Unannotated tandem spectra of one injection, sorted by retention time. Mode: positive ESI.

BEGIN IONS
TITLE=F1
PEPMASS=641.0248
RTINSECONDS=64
185.9816 8
243.9453 13
254.9268 7
311.9514 7
329.9731 6
333.0192 6
334.9418 8
517.9978 18
521.9479 6
542.9908 6
551.6805 6
562.0190 21
568.4316 8
582.0170 19
597.9744 10
598.8431 10
602.0196 100
603.0253 17
END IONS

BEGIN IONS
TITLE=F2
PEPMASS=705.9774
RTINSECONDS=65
88.1186 5
382.0728 5
433.9933 4
544.0172 4
582.0106 8
602.0249 15
622.0267 7
643.9369 8
644.0073 100
645.0121 13
665.9644 4
685.9702 4
705.9738 59
END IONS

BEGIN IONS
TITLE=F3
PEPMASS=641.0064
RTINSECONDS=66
243.9370 4
247.9450 4
304.7933 4
435.9883 4
445.6541 3
504.8259 4
518.0125 4
540.0200 6
545.7441 4
562.0109 7
582.0203 11
602.0268 68
602.9217 4
603.0193 13
607.4735 6
631.0079 5
637.9837 5
641.0036 100
END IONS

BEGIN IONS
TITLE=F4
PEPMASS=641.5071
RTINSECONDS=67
168.9741 9
205.9944 8
245.9393 9
276.9873 9
288.9274 11
329.0062 10
393.9662 10
435.9766 9
455.9876 22
518.0159 9
519.0135 10
540.0163 10
541.9904 11
582.0125 19
597.9522 11
602.0189 100
603.0262 20
641.5099 23
END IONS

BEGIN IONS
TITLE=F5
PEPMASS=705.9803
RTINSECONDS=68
84.9193 8
288.9341 8
289.9533 9
479.1569 8
514.9194 7
538.0151 8
582.0146 12
599.8312 8
602.0224 33
602.4164 7
622.0330 9
622.8736 7
644.0117 100
645.0132 16
677.9924 8
685.9643 19
686.0118 8
705.9805 99
END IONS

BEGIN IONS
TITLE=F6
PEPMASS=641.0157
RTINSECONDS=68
191.9645 10
205.9571 8
232.9261 8
267.9455 10
309.9352 9
368.9147 11
370.9671 10
391.9397 8
415.9222 9
451.6795 9
518.0049 10
561.9881 10
562.0145 9
582.0109 17
601.9445 8
602.0247 100
603.0433 20
637.9723 23
END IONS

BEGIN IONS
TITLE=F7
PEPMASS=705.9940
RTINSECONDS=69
247.9355 5
286.9426 6
354.9395 5
397.0214 6
439.1817 5
518.0074 11
562.0144 6
602.0214 15
622.0312 6
640.9905 5
644.0113 100
644.9009 4
645.0071 9
662.3229 6
705.9891 60
END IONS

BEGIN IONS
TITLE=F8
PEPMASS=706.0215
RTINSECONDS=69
208.9780 5
311.9484 5
350.9519 5
422.2219 5
435.9718 5
517.9926 9
545.3704 5
562.0178 5
582.0073 8
602.0184 32
622.0354 12
641.0117 5
643.8846 8
643.9385 5
644.0119 100
645.0099 12
688.0310 5
703.9930 9
END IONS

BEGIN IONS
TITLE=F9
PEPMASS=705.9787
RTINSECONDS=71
245.9389 5
254.9262 4
446.7155 4
455.9943 9
518.0128 5
602.0262 19
644.0084 100
644.1519 5
644.8362 4
645.0154 14
657.9861 5
705.9771 42
END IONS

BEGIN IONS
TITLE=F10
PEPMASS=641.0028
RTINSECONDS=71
188.0114 7
229.9262 11
272.9381 7
369.9835 7
373.0586 10
449.9250 10
474.0252 7
519.0100 9
539.9880 8
540.9855 8
562.0009 13
582.0239 11
598.9465 8
602.0188 64
603.0156 17
617.9508 14
637.9807 10
641.0048 100
END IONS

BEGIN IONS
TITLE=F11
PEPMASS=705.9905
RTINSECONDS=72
86.9157 4
289.9438 4
311.9530 6
332.8214 5
334.9519 5
373.8598 4
392.0567 4
562.0155 4
591.1353 4
601.9623 5
602.0230 21
622.0270 4
644.0111 95
644.1068 4
645.0265 21
668.7691 5
685.9711 9
705.9827 100
END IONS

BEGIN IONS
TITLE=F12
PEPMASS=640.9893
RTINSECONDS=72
120.9877 13
175.9666 13
245.9374 28
265.9467 14
276.9900 19
313.9442 17
499.9942 17
518.0036 24
537.2435 20
538.0211 14
539.9915 36
541.9656 19
542.0045 17
562.0079 16
582.0129 43
602.0241 100
603.0291 21
637.9705 14
END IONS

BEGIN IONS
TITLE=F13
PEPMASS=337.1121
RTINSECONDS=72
147.0866 92
187.0225 81
190.9710 100
214.8638 65
239.8181 92
292.9013 81
294.8993 73
311.1919 81
312.9135 85
319.1894 100
330.7952 73
331.2191 81
END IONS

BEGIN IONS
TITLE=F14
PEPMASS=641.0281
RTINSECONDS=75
74.8888 7
169.9938 6
186.9630 10
208.9698 12
226.1370 7
245.9433 10
254.9165 6
308.9447 8
330.9451 8
333.0005 6
429.8742 8
515.6172 7
538.0110 9
562.0061 14
582.0200 16
597.9615 8
602.0244 100
603.4612 7
END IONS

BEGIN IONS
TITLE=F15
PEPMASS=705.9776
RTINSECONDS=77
352.0214 4
602.0222 8
641.0045 4
643.9365 5
644.0122 100
645.0138 15
705.9791 41
END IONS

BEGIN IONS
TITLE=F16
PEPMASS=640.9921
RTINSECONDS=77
120.9822 6
184.9685 7
204.9757 8
247.9366 8
269.9562 6
277.0013 6
292.9577 8
309.9451 6
330.9560 6
331.9540 8
406.8285 6
462.9297 6
500.0033 6
523.0059 7
541.9949 7
602.0223 47
622.0447 9
640.9990 100
END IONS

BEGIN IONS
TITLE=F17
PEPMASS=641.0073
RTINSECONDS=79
210.9184 4
245.9308 6
254.9115 4
274.9310 3
389.1045 4
447.8442 3
455.9935 6
517.9899 4
522.0012 6
543.1576 5
546.3555 5
577.8115 4
582.0142 9
602.0244 37
603.0200 7
622.0099 6
637.9756 4
641.0020 100
END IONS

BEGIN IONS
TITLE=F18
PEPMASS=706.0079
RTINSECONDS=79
285.9637 6
289.9768 4
456.0086 5
582.0086 10
583.0160 6
602.0245 28
606.9261 5
622.0291 9
640.9003 5
641.0136 4
644.0107 100
644.0676 8
645.0099 20
645.9982 4
648.9137 5
685.9717 5
END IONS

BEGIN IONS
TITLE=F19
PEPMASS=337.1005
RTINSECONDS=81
89.0672 44
164.0372 100
189.1437 94
219.0344 50
239.9637 78
257.2555 86
265.2578 50
266.1546 89
290.8894 47
308.8698 50
312.9080 61
322.8891 75
331.2175 50
335.2131 47
END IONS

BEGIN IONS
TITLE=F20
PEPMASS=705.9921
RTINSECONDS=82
518.0062 5
602.0167 8
644.0129 100
645.0158 15
705.9816 37
END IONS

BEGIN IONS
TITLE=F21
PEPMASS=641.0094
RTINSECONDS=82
123.0187 8
186.9607 9
320.1435 7
498.4806 6
501.9860 8
518.0032 18
518.9995 6
520.0438 7
526.9437 10
541.9962 7
562.0061 9
582.0175 17
602.0245 27
602.9416 8
603.0182 6
620.8593 7
630.9933 11
641.0045 100
END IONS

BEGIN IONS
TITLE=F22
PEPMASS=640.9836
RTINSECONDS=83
168.0077 19
245.9386 14
286.9536 12
309.9514 14
329.9603 13
366.7894 12
373.9677 17
398.9591 16
497.9836 11
510.8962 12
518.0086 23
521.0143 11
562.0092 20
582.0160 19
602.0280 100
603.0455 20
619.9606 14
637.9733 18
END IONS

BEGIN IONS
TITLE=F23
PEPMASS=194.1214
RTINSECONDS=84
84.9665 6
94.0278 7
105.0404 8
106.0779 9
124.1257 8
135.0477 24
136.0544 5
140.9512 5
152.9370 7
165.0186 7
177.0273 8
177.1158 5
188.9307 7
194.1194 100
END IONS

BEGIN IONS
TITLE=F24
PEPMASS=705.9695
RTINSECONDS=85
152.9765 6
309.9549 6
318.0104 8
367.1745 6
373.9583 6
460.9247 7
484.9199 9
518.0015 11
552.8315 6
602.0228 27
603.0069 7
617.9742 10
622.0017 10
622.0409 8
644.0055 100
645.0239 37
685.9874 9
690.8518 7
END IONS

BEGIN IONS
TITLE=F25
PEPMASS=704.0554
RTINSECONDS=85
84.9650 6
105.0394 5
162.9301 7
191.9669 7
263.9185 6
298.9221 7
363.9140 8
390.7282 6
426.0241 6
519.1232 6
602.0214 21
603.0226 7
622.0247 9
643.9411 15
644.0121 100
645.0450 11
685.9708 8
699.0038 6
END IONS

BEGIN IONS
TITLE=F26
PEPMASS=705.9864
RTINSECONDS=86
191.0287 6
274.9362 9
275.9153 5
290.0074 6
292.8842 5
346.9858 5
407.1559 5
434.8389 5
483.5298 6
562.0093 6
593.9738 5
602.0277 12
643.9119 5
644.0096 100
645.0073 18
676.0342 6
685.9700 9
705.9819 63
END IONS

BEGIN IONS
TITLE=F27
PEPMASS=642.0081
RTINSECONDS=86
190.9841 16
246.9262 16
271.9305 11
300.0066 15
320.9031 11
349.9655 13
415.9756 16
435.9794 12
450.9486 11
497.9824 12
517.9946 14
521.9907 15
540.0097 17
577.9888 13
581.8864 12
582.0228 15
597.9562 16
602.0197 100
END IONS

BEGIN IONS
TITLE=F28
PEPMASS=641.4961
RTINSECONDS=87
169.0376 13
251.9599 17
289.9438 13
290.9991 13
291.9085 11
332.9947 12
435.9814 14
455.9881 13
477.9893 26
479.9801 11
518.0076 19
538.0114 20
540.0143 31
562.0181 23
602.0272 100
622.0269 18
637.9845 16
641.5026 63
END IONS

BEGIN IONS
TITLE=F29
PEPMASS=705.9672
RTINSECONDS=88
84.9689 8
125.9919 4
269.9009 4
335.2136 4
473.7861 4
509.8408 4
518.0040 8
601.8126 5
602.0192 15
604.0330 4
622.0068 14
622.0397 13
632.4080 5
641.0244 4
644.0095 100
644.2365 4
645.0088 21
646.0140 7
END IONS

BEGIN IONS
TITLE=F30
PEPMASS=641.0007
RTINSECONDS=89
311.9492 6
364.1172 5
455.9894 5
472.9988 6
499.9975 7
501.9881 6
518.0055 7
562.0090 13
570.9655 7
582.0218 12
597.9499 8
599.9628 6
602.0259 39
603.0114 9
604.0245 5
622.0312 5
637.9823 10
641.0016 100
END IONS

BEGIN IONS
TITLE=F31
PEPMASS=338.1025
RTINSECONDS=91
120.0713 81
175.0900 62
201.0067 62
234.9659 78
248.9043 62
252.1345 57
258.9714 49
266.8823 54
298.2476 62
332.1461 54
332.2162 100
END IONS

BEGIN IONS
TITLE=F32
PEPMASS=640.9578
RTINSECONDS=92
242.9277 13
244.9322 10
254.9258 13
288.9454 11
289.9534 13
371.1910 9
394.8795 10
499.9916 9
517.9996 16
524.7764 9
539.9834 9
542.0095 9
562.0031 10
582.0144 26
601.9380 15
602.0228 100
603.0348 13
605.0244 9
END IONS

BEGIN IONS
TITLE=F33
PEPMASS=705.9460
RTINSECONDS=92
266.9414 5
371.9548 4
393.9664 6
487.9333 4
500.0052 5
528.5129 5
536.7159 4
602.0245 17
612.4155 5
622.0485 7
623.0339 4
643.9434 6
644.0120 100
645.0163 18
645.9752 5
650.5004 4
659.0155 6
685.9749 8
END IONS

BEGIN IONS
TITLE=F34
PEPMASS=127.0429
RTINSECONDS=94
84.0498 6
84.9675 100
102.9679 14
109.0288 6
120.9854 14
127.0442 80
END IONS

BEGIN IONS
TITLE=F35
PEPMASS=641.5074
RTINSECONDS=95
165.9486 10
183.9521 13
290.9186 16
309.9175 13
318.9971 16
386.9389 9
414.9675 10
470.9784 10
518.0048 11
561.3272 11
582.0141 32
602.0248 100
603.0164 16
625.9816 10
634.7048 9
637.9723 15
639.9799 16
641.5034 75
END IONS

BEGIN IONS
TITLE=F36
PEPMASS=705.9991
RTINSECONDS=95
84.9645 7
88.1194 6
246.9224 7
310.9215 6
396.0237 8
435.9824 6
440.9745 6
538.0167 10
581.9898 9
588.2215 6
602.0252 29
616.2862 6
621.9724 7
622.0266 8
643.8715 6
644.0110 100
645.0151 8
685.9866 14
END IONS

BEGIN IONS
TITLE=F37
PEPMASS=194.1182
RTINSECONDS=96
134.9811 7
135.0485 19
136.0480 5
189.0423 5
194.1212 100
END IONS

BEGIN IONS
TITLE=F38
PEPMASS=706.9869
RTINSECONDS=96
286.9463 5
290.9353 6
293.9264 5
353.9240 7
452.8523 5
457.9779 7
581.9929 5
602.0157 25
603.0365 5
622.0306 13
623.0564 5
640.9987 8
644.0046 100
644.9981 14
654.9080 6
659.9931 5
705.4579 7
706.9766 16
END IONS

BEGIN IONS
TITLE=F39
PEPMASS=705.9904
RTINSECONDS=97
84.9678 9
602.0247 13
603.0135 4
622.0283 6
642.9210 5
644.0075 100
645.0196 26
705.9823 74
END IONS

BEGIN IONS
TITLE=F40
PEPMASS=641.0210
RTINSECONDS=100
124.0014 7
165.9756 7
245.9388 8
274.9343 11
310.9971 7
340.2259 7
496.9818 7
517.9863 11
520.0121 8
522.0027 8
540.0046 10
561.9939 15
582.9993 8
583.0366 14
602.0235 100
603.0261 12
604.0212 10
637.9852 7
END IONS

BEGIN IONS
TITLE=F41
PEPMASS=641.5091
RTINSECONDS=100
224.9190 14
229.9078 13
309.9380 15
329.0938 11
396.9165 11
396.9783 14
455.9897 12
470.4961 12
518.0095 20
542.0110 12
568.9550 12
573.6363 18
582.0119 30
602.0226 100
603.0331 16
617.9806 18
622.0132 16
631.5038 11
END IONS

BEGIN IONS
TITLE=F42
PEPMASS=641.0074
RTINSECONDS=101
306.9120 6
309.9651 7
331.9492 8
332.9658 7
373.9716 7
398.2824 9
455.9844 7
518.0068 9
533.9413 7
540.0149 14
542.0158 8
562.0134 12
582.0194 19
583.0522 8
602.0210 51
603.0291 15
622.0267 11
641.0013 100
END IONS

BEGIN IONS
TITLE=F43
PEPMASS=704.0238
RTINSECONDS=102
310.9052 5
393.9778 4
395.9638 5
398.0194 5
449.9949 5
519.9676 7
530.5901 6
540.0095 5
571.8394 5
602.0275 10
603.0217 6
617.4688 5
640.9977 4
642.0139 5
644.0099 100
645.0188 12
645.8538 5
650.0056 4
END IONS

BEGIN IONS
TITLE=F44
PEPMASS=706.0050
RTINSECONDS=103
84.0856 4
86.9145 5
99.0529 4
102.9727 5
228.9149 4
341.0217 4
397.9841 5
498.0044 4
519.0039 5
540.0013 5
541.9944 5
582.0203 5
602.0233 23
622.0220 12
643.8462 4
644.0105 100
645.0194 24
646.0203 6
END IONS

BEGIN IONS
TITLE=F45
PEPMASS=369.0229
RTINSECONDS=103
84.9633 50
123.1228 54
125.9933 58
156.0999 50
243.9384 72
247.2391 48
288.7259 70
298.6951 54
313.2280 74
323.0633 56
339.0012 86
346.2510 50
347.8994 70
348.3573 66
349.0104 50
357.9904 100
358.0193 52
360.2205 86
END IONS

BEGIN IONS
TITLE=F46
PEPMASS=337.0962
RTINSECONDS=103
99.9920 51
250.9388 49
296.9455 74
331.2315 100
333.2099 36
END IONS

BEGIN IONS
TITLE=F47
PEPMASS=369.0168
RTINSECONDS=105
234.9206 36
243.9424 31
247.9286 60
254.9268 29
263.0790 29
265.9460 44
283.0302 46
288.9952 48
338.9962 51
340.0100 37
348.0048 58
348.1034 42
348.8633 50
357.6737 32
359.0111 41
359.9957 53
360.0163 100
360.2516 40
END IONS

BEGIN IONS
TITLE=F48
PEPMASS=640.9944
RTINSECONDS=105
212.9819 8
246.9245 7
287.9492 10
351.0181 9
373.9604 8
415.9681 9
505.4954 8
540.0144 13
542.0051 13
562.0060 17
563.0345 7
582.0213 7
597.9703 8
602.0185 67
602.0850 7
603.0269 21
637.9656 14
641.0023 100
END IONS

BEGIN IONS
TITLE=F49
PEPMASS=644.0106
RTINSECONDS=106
227.9265 1
248.0031 1
373.9660 2
475.9929 1
495.0031 1
522.0035 1
562.0065 2
582.0215 2
601.9540 1
602.0213 13
621.9965 1
622.0248 2
637.9695 1
640.9985 23
641.5001 7
642.0142 2
642.4968 1
644.0116 100
END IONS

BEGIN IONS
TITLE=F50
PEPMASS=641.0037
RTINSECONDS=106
120.0872 5
245.9402 6
307.7597 6
384.9998 5
393.9455 5
519.9991 7
522.7819 5
540.0268 7
542.0062 13
542.5949 6
559.9410 6
582.0245 7
597.9523 7
602.0181 41
602.1326 6
603.0331 10
622.0067 9
640.9991 100
END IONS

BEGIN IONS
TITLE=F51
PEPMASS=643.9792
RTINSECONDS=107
212.9189 7
247.9307 5
249.9435 5
285.9511 5
311.9476 7
331.9587 5
338.9136 5
518.0161 5
538.0148 7
562.0055 8
582.0153 5
589.8936 5
602.0220 50
603.0234 6
638.0083 5
641.0056 100
641.4971 26
642.0079 11
END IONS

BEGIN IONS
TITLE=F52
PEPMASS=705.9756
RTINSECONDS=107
187.9717 7
212.9228 7
254.9289 9
276.7527 7
351.7314 8
373.9585 12
541.7957 7
582.0128 17
587.1597 10
602.0219 28
637.9744 15
642.9316 9
643.9146 9
644.0058 100
644.1813 11
645.0138 58
685.9836 8
705.9747 90
END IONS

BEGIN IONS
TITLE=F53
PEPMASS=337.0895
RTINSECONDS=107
136.9937 48
275.2041 73
289.9430 45
295.1849 45
317.9644 36
318.9966 48
319.1875 86
319.2387 36
322.8199 61
325.2447 55
332.2194 100
335.2271 52
END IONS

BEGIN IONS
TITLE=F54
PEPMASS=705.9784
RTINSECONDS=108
232.9981 6
286.3489 9
316.9487 6
368.9005 7
393.0897 7
394.0156 11
454.0118 8
517.9882 10
582.0077 9
602.0117 11
616.5383 7
622.0291 9
625.0709 6
641.0289 7
644.0152 100
645.0152 14
685.9855 9
705.9785 44
END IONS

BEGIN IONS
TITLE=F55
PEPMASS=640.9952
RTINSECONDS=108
107.9730 3
179.9892 3
185.9572 3
201.0049 3
212.9265 3
226.9833 3
246.9228 4
254.9323 4
350.7881 3
455.9859 8
518.0126 4
559.9664 3
572.7388 3
582.0246 8
602.0201 41
603.0261 7
637.9710 3
641.0043 100
END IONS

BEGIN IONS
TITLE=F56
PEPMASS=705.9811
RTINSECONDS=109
84.9169 7
263.9549 7
270.9225 8
329.9664 9
391.9025 9
474.8082 8
562.0216 8
602.0198 22
603.0225 9
622.0204 7
622.0576 13
641.3335 8
644.0085 100
645.0153 30
645.9273 8
658.5529 8
658.8947 7
705.9797 43
END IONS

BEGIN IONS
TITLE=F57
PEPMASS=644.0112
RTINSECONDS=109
184.9616 1
224.9728 1
236.9167 1
245.9393 2
265.9418 1
289.9081 1
343.9764 1
518.0016 3
540.0002 1
582.0143 3
602.0251 9
618.0227 1
619.9562 1
641.0068 25
641.5054 8
642.5072 1
644.0110 100
END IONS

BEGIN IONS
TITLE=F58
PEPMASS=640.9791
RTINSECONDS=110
248.9198 20
287.9516 22
354.0052 14
371.9692 26
373.9698 16
411.6795 15
455.9881 18
517.9852 14
519.9842 16
540.0243 17
582.0156 30
582.0517 13
583.8345 15
597.9421 16
601.0699 15
602.0156 100
603.0270 35
619.9507 15
END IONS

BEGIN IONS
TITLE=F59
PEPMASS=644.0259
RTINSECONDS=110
373.9633 4
455.9926 6
478.0076 4
541.9958 4
582.0230 5
602.0206 33
641.0044 100
641.5035 28
641.6820 4
642.0094 11
END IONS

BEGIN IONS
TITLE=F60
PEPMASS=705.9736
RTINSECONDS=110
216.8818 7
289.1081 6
310.9344 7
334.9202 7
353.6551 8
442.3423 7
559.9636 6
567.9936 7
583.0350 7
601.9542 7
602.0250 10
622.0184 9
622.0511 10
643.4025 6
644.0064 100
645.0161 26
677.9913 7
705.9786 58
END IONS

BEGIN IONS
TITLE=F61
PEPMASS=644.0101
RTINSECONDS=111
247.9327 1
373.9667 1
393.9820 1
517.9962 1
582.0284 2
583.0184 1
602.0236 7
603.0331 2
603.4335 1
618.8710 1
622.0211 1
635.9680 1
640.6517 1
641.0029 19
641.5029 6
641.8975 1
642.0010 2
644.0126 100
END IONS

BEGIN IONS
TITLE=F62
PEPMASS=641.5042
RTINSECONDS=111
149.9552 8
274.9346 11
307.9698 9
307.9940 12
311.0019 11
391.9715 9
457.9820 16
517.9985 27
522.0116 8
539.9972 9
557.9609 10
562.0214 21
582.0134 28
602.0218 100
622.0181 9
637.9755 10
639.9606 8
641.5001 25
END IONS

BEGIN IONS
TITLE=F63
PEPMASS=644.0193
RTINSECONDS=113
204.9746 2
267.9495 2
477.0157 1
518.0089 2
540.0128 2
582.0154 2
601.9698 2
602.0183 9
603.0174 2
603.0582 2
637.9716 4
641.0004 28
641.2233 2
641.3656 1
641.5073 7
642.0029 4
642.5005 3
644.0105 100
END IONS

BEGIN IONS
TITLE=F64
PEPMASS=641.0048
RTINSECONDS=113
200.1333 6
269.9321 5
271.9660 5
289.9451 6
340.8352 5
375.9646 6
435.9866 6
471.1453 5
518.0044 6
542.0045 5
562.0183 8
582.0184 10
590.8055 5
602.0199 45
603.0403 10
604.0329 5
622.0001 7
641.0027 100
END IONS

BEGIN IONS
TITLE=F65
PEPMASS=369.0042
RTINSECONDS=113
163.1504 38
164.9634 47
229.9147 55
239.9471 42
244.9296 53
245.9336 43
247.9355 67
270.8997 50
312.9501 47
332.9559 45
334.9301 45
338.0112 100
339.0024 48
339.2123 62
340.3557 53
345.9654 43
360.0064 73
367.2292 47
END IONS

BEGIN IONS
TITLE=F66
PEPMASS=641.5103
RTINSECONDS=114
146.0036 7
165.9469 8
213.9619 8
248.9171 8
288.9345 8
351.9606 8
378.9550 7
427.9321 8
433.9910 10
455.9854 7
518.0026 11
521.9860 8
542.0062 12
582.0303 14
602.0222 100
603.0410 20
622.0381 14
641.5101 88
END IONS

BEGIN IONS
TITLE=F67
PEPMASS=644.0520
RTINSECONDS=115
245.9348 5
270.0074 6
299.9731 5
307.9606 9
331.9608 6
393.9741 5
415.9683 6
420.5134 5
538.0153 7
542.0161 10
562.0120 7
582.0159 13
602.0202 55
603.0309 22
641.0036 100
641.2162 6
641.5026 27
642.0074 8
END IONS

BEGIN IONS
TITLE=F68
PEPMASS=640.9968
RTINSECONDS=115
153.1363 5
185.9525 4
227.9251 5
247.9369 9
280.9946 4
324.9517 5
518.0082 14
520.0141 6
543.0240 4
562.0147 6
579.9299 6
582.0073 8
597.9640 4
599.9484 5
602.0241 37
603.0290 7
637.9739 4
641.0048 100
END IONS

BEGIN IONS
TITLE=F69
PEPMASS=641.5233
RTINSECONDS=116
254.9253 20
287.9519 19
297.9931 25
331.9507 17
332.9335 15
479.9930 19
501.0026 15
517.9979 20
522.0044 16
542.0035 29
562.0110 21
577.9786 15
582.0140 36
602.0176 100
603.0326 33
617.9703 22
622.0563 19
637.9626 20
END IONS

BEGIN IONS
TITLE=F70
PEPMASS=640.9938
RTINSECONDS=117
140.0668 5
252.9308 5
298.9107 5
333.9599 5
370.8863 4
393.9678 5
467.9773 4
518.0112 5
538.0035 4
542.0010 9
562.0099 5
582.0120 6
602.0180 29
603.0165 7
604.0472 4
610.9131 4
637.9804 12
641.0034 100
END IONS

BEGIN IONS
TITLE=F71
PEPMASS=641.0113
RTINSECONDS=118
274.9338 6
309.0086 5
359.1770 4
373.9625 4
397.9942 4
435.9747 4
499.9233 4
540.0046 5
562.0059 6
563.0141 4
581.9619 4
582.0182 8
601.8798 6
602.0187 54
603.0275 6
604.0422 4
637.9754 6
641.0067 100
END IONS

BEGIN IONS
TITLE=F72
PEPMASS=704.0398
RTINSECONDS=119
84.9665 8
281.9620 7
289.9500 7
299.9650 7
309.9545 9
440.9831 7
602.0244 27
603.0107 8
613.4663 6
622.0278 13
635.3707 7
640.9915 9
643.9290 8
644.0096 100
645.0044 14
646.0187 10
685.9825 10
687.8196 7
END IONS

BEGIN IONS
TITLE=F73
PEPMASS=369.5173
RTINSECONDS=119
130.9759 27
174.8141 27
181.9952 30
207.9554 28
207.9929 52
223.9610 29
241.9366 31
271.9365 34
275.9983 31
288.8896 27
307.7281 29
313.9423 29
317.9946 31
339.0161 39
341.3514 42
349.0055 100
352.9421 31
358.0039 36
END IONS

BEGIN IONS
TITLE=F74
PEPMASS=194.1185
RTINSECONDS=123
124.0841 7
134.9317 5
135.0474 15
152.0261 8
168.9525 5
170.9805 7
179.0998 7
182.9597 6
183.1009 6
190.9894 7
194.1224 100
END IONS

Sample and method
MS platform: impact
Sample: run type: blank; method: C18 reverse phase, ESI positive, Maxis Impact HD
Title: Malawi Legume Study
Tags: Stool, metabolomics
